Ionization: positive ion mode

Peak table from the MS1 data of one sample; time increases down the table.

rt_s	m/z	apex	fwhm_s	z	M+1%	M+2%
776	143.964	4.5e1	11	-	-	-
776	385.298	2.9e1	11	-	-	-
776	812.457	1.6e1	5	-	-	-
776	385.291	4.1e1	11	-	-	-
776	110.019	2.9e1	4	-	-	-
776	452.375	1.5e1	10	-	-	-
777	186.970	3.5e1	8	-	-	-
777	223.991	1.7e1	6	-	-	-
777	580.321	1.1e1	5	-	-	-
778	873.504	5.5e1	4	-	-	-
778	874.521	3.0e1	4	-	-	-
778	549.406	5.4e1	4	-	-	-
778	113.019	2.3e1	9	-	-	-
778	350.323	1.2e1	2	-	-	-
778	489.246	1.1e1	5	-	-	-
779	510.344	3.0e1	4	-	-	-
779	113.965	2.9e1	17	-	-	-
779	896.503	2.6e1	6	-	-	-
779	891.550	2.2e1	4	-	-	-
779	694.439	1.6e1	4	-	-	-
779	394.342	1.2e1	5	-	-	-
779	156.996	1.1e1	7	-	-	-
780	184.986	4.3e1	6	-	-	-
780	465.715	2.9e1	6	-	-	-
780	363.303	2.6e1	5	-	-	-
780	271.090	1.6e1	4	-	-	-
780	137.967	1.5e1	8	-	-	-
780	313.897	1.1e1	6	-	-	-
780	140.997	3.9e1	18	-	-	-
780	429.323	3.1e1	4	-	-	-
780	874.510	3.0e1	3	-	-	-
780	622.373	1.7e1	4	-	-	-
780	466.711	1.4e1	6	-	-	-
781	897.495	1.9e1	9	-	-	-
781	228.235	9.1e0	5	-	-	-
781	115.967	2.8e1	13	-	-	-
781	531.259	1.9e1	6	-	-	-
782	182.969	3.3e1	7	-	-	-
782	580.313	1.2e1	4	-	-	-
782	466.213	3.6e1	7	-	-	-
782	271.085	2.1e1	2	-	-	-
783	491.279	1.7e1	4	-	-	-
783	509.291	4.2e1	6	-	-	-
783	101.070	1.7e1	3	-	-	-
783	140.954	1.1e1	5	-	-	-
784	113.016	3.0e1	27	-	-	-
784	141.960	2.6e1	4	-	-	-
784	223.991	1.9e1	3	-	-	-
784	926.413	1.9e1	6	-	-	-
784	341.267	1.5e1	5	-	-	-
784	661.385	1.1e1	3	-	-	-
784	545.379	4.3e1	13	-	-	-
784	128.953	1.5e1	7	-	-	-
784	743.468	1.3e1	4	-	-	-
784	901.979	1.0e1	4	-	-	-
785	532.397	5.3e1	9	-	-	-
785	465.725	4.3e1	7	-	-	-
785	693.459	3.9e1	5	-	-	-
785	812.455	1.7e1	6	-	-	-
785	271.187	1.4e1	5	-	-	-
785	138.973	1.0e1	5	-	-	-
785	890.540	5.4e1	11	1	47	-
785	588.352	1.8e1	5	-	-	-
785	875.500	1.6e1	5	-	-	-
785	130.966	1.0e1	6	-	-	-
785	114.014	1.0e1	6	-	-	-
786	466.219	4.6e1	5	-	-	-
786	113.013	2.5e1	3	-	-	-
786	682.846	1.1e1	3	-	-	-
786	158.962	4.1e1	6	-	-	-
786	713.455	1.9e1	3	-	-	-
787	142.985	1.3e1	3	-	-	-
787	112.517	2.9e1	21	-	-	-
787	261.218	1.3e1	7	-	-	-
787	575.415	1.1e1	5	-	-	-
787	473.352	1.0e1	3	-	-	-
788	110.018	2.8e1	20	-	-	-
788	115.964	2.3e1	5	-	-	-
788	408.369	1.5e1	4	-	-	-
788	263.241	4.1e1	5	-	-	-
788	165.988	2.3e1	11	-	-	-
788	113.017	2.3e1	5	-	-	-
789	140.997	2.8e1	6	-	-	-
789	457.227	2.3e1	7	-	-	-
789	313.905	1.0e1	6	-	-	-
790	158.962	2.2e1	4	-	-	-
790	526.431	1.5e1	6	-	-	-
790	595.280	1.8e1	4	-	-	-
790	156.992	1.2e1	4	-	-	-
791	436.261	1.8e1	6	-	-	-
791	101.509	1.2e1	3	-	-	-
792	457.231	4.2e1	3	-	-	-
792	465.727	2.2e1	3	-	-	-
792	466.721	1.1e1	5	-	-	-
793	128.950	1.1e1	4	-	-	-
795	186.981	2.6e1	6	-	-	-
795	435.245	5.9e1	7	-	-	-
795	115.968	2.6e1	3	-	-	-
795	223.983	1.4e1	5	-	-	-
796	243.887	2.7e1	16	-	-	-
796	140.999	2.6e1	5	-	-	-
796	366.365	2.5e1	5	-	-	-
796	870.504	1.6e1	6	-	-	-
796	526.430	2.3e1	3	-	-	-
796	256.919	1.1e1	3	-	-	-
796	870.482	1.0e1	4	-	-	-
797	435.251	6.0e1	19	-	-	-
797	264.240	1.0e1	4	-	-	-
798	112.518	2.7e1	12	-	-	-
798	395.074	1.0e1	8	-	-	-
798	457.235	3.7e1	4	-	-	-
799	101.072	1.9e1	14	-	-	-
799	591.093	1.7e1	5	-	-	-
799	223.988	2.1e1	16	-	-	-
801	917.499	3.5e1	6	-	-	-
801	263.239	3.0e1	5	-	-	-
801	526.446	2.5e1	6	-	-	-
801	142.989	1.6e1	6	-	-	-
801	173.027	1.0e1	5	-	-	-
802	353.269	4.8e1	4	-	-	-
802	110.019	2.8e1	22	-	-	-
802	530.171	1.0e1	5	-	-	-
802	261.223	1.5e1	5	-	-	-
802	284.909	1.5e1	3	-	-	-
803	117.964	1.3e1	6	-	-	-
803	457.234	3.1e1	7	-	-	-
803	489.160	1.6e1	4	-	-	-
804	484.261	1.9e1	9	-	-	-
805	448.252	3.1e1	6	-	-	-
805	526.410	1.3e1	3	-	-	-
806	492.165	1.7e1	4	-	-	-
806	117.959	1.4e1	8	-	-	-
806	436.247	1.4e1	6	-	-	-
806	158.965	2.8e1	4	-	-	-
806	313.257	2.0e1	5	-	-	-
806	366.370	1.6e1	4	-	-	-
806	531.386	1.2e1	3	-	-	-
807	143.961	4.9e1	31	-	-	-
807	443.334	1.6e1	6	-	-	-
807	335.252	1.4e1	5	-	-	-
808	418.243	1.7e1	5	-	-	-
808	436.258	1.1e1	4	-	-	-
808	270.095	4.4e1	7	-	-	-
808	491.279	3.4e1	8	-	-	-
808	353.268	2.9e1	2	-	-	-
808	243.882	2.2e1	4	-	-	-
808	137.966	1.2e1	4	-	-	-
808	144.982	1.1e1	3	-	-	-
808	271.600	9.1e0	6	-	-	-
809	538.185	1.6e1	4	-	-	-
809	339.282	1.3e1	4	-	-	-
810	540.186	3.2e1	6	-	-	-
810	532.339	1.0e1	4	-	-	-
810	112.516	2.9e1	6	-	-	-
810	141.955	2.1e1	6	-	-	-
810	493.166	1.3e1	4	-	-	-
811	641.114	1.0e1	4	-	-	-
811	536.183	3.0e1	12	-	-	-
811	101.070	1.8e1	10	-	-	-
811	300.978	1.5e1	7	-	-	-
811	313.910	1.2e1	5	-	-	-
812	541.182	4.1e1	15	-	-	-
812	443.327	2.2e1	9	-	-	-
812	113.968	2.0e1	5	-	-	-
812	165.990	1.7e1	4	-	-	-
813	466.259	4.3e1	9	-	-	-
813	125.972	1.1e1	6	-	-	-
813	291.605	1.6e1	5	-	-	-
813	114.016	1.0e1	15	-	-	-
814	140.995	3.1e1	10	-	-	-
814	616.404	1.5e1	3	-	-	-
814	101.506	1.4e1	5	-	-	-
814	290.608	2.9e1	11	-	-	-
814	512.230	1.1e1	6	-	-	-
815	839.523	1.2e1	3	-	-	-
815	115.967	2.9e1	5	-	-	-
816	304.968	1.7e1	6	-	-	-
816	639.126	1.4e1	4	-	-	-
816	436.260	1.1e1	3	-	-	-
816	145.956	2.5e1	12	-	-	-
817	483.266	5.2e1	6	-	-	-
817	270.094	4.4e1	5	-	-	-
817	271.094	2.2e1	7	-	-	-
817	142.993	1.7e1	10	-	-	-
817	291.108	1.1e1	4	-	-	-
818	531.384	1.0e1	6	-	-	-
819	302.980	4.7e1	25	-	-	-
819	182.970	3.2e1	3	-	-	-
819	529.379	2.5e1	5	-	-	-
819	300.971	1.7e1	5	-	-	-
819	243.882	3.8e1	9	-	-	-
819	112.519	3.3e1	9	-	-	-
820	141.959	2.1e1	7	-	-	-
820	290.612	3.3e1	15	-	-	-
820	113.964	2.5e1	8	-	-	-
820	839.532	9.1e0	6	-	-	-
821	448.258	3.2e1	7	-	-	-
821	223.991	2.3e1	5	-	-	-
821	893.462	9.2e0	4	-	-	-
821	540.202	3.6e1	7	-	-	-
